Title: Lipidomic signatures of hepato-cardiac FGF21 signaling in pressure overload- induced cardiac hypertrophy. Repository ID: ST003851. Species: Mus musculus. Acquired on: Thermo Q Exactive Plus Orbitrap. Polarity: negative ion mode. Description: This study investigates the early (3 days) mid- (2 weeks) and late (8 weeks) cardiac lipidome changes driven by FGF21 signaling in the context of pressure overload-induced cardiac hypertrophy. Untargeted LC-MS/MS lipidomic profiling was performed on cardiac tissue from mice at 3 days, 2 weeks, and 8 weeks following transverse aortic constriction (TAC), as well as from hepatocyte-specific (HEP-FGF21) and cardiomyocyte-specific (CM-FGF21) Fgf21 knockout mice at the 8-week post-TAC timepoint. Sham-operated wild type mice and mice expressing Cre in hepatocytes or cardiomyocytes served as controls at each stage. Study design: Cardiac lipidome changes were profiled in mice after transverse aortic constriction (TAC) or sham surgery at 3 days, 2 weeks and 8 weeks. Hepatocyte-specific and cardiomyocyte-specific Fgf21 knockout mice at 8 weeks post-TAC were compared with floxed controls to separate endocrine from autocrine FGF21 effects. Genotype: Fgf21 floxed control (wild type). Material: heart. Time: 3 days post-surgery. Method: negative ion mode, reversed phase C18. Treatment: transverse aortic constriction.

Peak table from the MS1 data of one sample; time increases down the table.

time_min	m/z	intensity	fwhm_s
16.69	904.8358	8.3e4	4
16.72	185.9103	1.4e5	8
16.72	229.8042	1.1e5	32
16.72	1459.0459	6.5e4	11
16.73	222.8404	9.3e4	13
16.85	904.8362	1.6e5	4
16.85	437.0235	7.5e4	116
16.85	332.9987	7.1e4	146
16.86	199.8503	2.9e5	66
16.86	217.9005	2.3e5	33
16.86	930.8514	1.3e5	4
16.86	224.8810	8.0e4	7
16.87	314.8661	1.9e5	34
16.87	236.8167	1.6e5	11
16.87	157.8998	1.3e5	42
16.87	244.9169	9.1e4	13
16.87	723.4981	7.2e4	18
16.87	497.0249	6.3e4	149
16.88	259.9011	3.0e5	37
16.88	213.9104	1.4e5	12
16.88	218.9881	1.1e5	18
16.88	331.8295	9.7e4	6
16.88	213.8650	8.4e4	11
16.88	259.1189	8.0e4	14
16.88	244.9853	7.2e4	16
16.89	164.8384	3.0e5	7
16.89	174.8279	2.9e5	7
16.89	173.8680	2.9e5	4
16.89	198.9410	2.6e5	10
16.89	183.8970	2.3e5	6
16.89	193.8529	2.0e5	8
16.89	342.8557	1.7e5	8
16.89	203.9402	1.6e5	10
16.89	226.9088	1.5e5	12
16.89	340.8601	1.4e5	5
16.89	201.1124	1.3e5	7
16.89	162.8923	1.3e5	9
16.89	173.0445	1.2e5	6
16.89	169.8303	1.2e5	6
16.89	314.7665	1.2e5	8
16.89	312.7695	1.2e5	10
16.89	173.0808	1.2e5	7
16.89	164.8368	1.1e5	8
16.89	176.8250	1.0e5	7
16.89	245.1030	9.7e4	7
16.89	159.0651	9.5e4	13
16.89	185.8940	9.3e4	5
16.89	209.0036	9.0e4	5
16.89	276.9918	8.7e4	113
16.89	182.9184	8.6e4	11
16.89	223.9842	8.5e4	7
16.89	329.9023	8.4e4	10
16.89	724.4860	8.1e4	6
16.89	243.1602	8.0e4	10
16.89	243.8535	8.0e4	8
16.89	229.9691	7.5e4	4
16.89	405.2686	6.7e4	5
16.89	257.1033	6.6e4	8
16.89	305.0234	6.4e4	85
16.91	201.9400	3.1e5	10
16.91	242.1761	3.1e5	6
16.91	197.9624	3.0e5	6
16.91	162.8413	2.9e5	7
16.91	174.9550	2.4e5	8
16.91	187.0967	2.0e5	7
16.91	206.9418	1.9e5	8
16.91	275.1658	1.9e5	5
16.91	175.8651	1.7e5	5
16.91	174.8262	1.6e5	8
16.91	180.9722	1.3e5	5
16.91	261.9144	1.3e5	8
16.91	166.8339	1.2e5	7
16.91	241.8565	1.2e5	6
16.91	724.9895	1.2e5	4
16.91	164.8880	1.2e5	8
16.91	200.8873	1.2e5	6
16.91	156.8971	1.1e5	8
16.91	206.9720	1.1e5	73
16.91	322.7981	9.9e4	6
16.91	469.0297	9.4e4	32
16.91	455.0144	9.0e4	49
16.91	162.8873	8.4e4	8
16.91	166.8354	8.4e4	8
16.91	391.0020	8.0e4	146
16.91	747.4799	7.9e4	5
16.91	183.9162	7.7e4	15
16.91	324.7954	7.4e4	6
16.91	248.9604	7.2e4	5
16.91	251.8854	7.1e4	8
16.91	337.0300	7.0e4	62
16.91	273.1348	6.9e4	18
16.91	201.0760	6.6e4	9
16.91	199.0968	6.4e4	12
16.93	487.0205	8.8e4	150
16.94	191.8559	2.1e5	10
16.94	519.0269	7.7e4	46
16.94	260.8993	7.1e4	29
16.95	201.8472	1.0e5	10
16.95	294.9507	9.8e4	11
16.95	287.9040	6.8e4	44
